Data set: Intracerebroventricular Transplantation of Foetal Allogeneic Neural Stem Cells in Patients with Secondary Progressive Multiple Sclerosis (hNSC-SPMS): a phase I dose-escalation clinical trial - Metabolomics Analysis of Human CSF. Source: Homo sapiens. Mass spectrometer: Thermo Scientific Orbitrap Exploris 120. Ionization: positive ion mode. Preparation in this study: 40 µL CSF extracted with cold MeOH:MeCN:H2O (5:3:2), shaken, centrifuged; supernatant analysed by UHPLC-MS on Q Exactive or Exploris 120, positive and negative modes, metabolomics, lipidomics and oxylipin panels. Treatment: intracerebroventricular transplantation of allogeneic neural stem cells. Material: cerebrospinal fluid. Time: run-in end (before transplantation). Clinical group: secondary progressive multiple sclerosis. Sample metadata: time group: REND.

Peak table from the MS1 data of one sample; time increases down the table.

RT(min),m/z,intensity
3.13,488.8727,7.7e4
3.13,676.4270,6.2e4
3.14,859.1652,2.1e5
3.14,854.2097,6.9e4
3.14,781.1883,2.2e5
3.14,799.1625,2.0e5
3.14,675.4235,1.4e5
3.14,776.2328,1.4e5
3.14,704.1931,8.0e4
3.14,794.2071,7.8e4
3.14,670.4684,7.3e4
3.14,787.0904,6.3e4
3.14,762.1811,4.8e4
3.15,709.1487,3.0e5
3.15,783.0693,6.3e4
3.15,871.3985,5.8e4
3.15,802.1614,5.0e4
3.15,581.1149,4.4e4
3.15,98.5122,2.0e5
3.15,906.0808,4.8e4
3.15,619.1337,5.3e4
3.16,182.9851,1.3e5
3.16,763.0839,6.3e4
3.17,614.1431,3.6e5
3.17,912.1977,1.7e5
3.17,597.1166,1.3e5
3.17,919.1519,8.5e4
3.18,571.1681,2.7e5
3.18,702.8640,1.6e5
3.18,917.1530,1.4e5
3.19,838.8387,8.8e4
3.19,627.1195,7.9e4
3.19,634.8766,1.8e5
3.19,764.1598,6.0e4
3.20,83.0605,2.6e5
3.20,87.0918,1.1e5
3.20,101.0712,8.2e4
3.20,765.1596,4.8e4
3.20,179.0927,4.5e4
3.20,420.8851,9.2e4
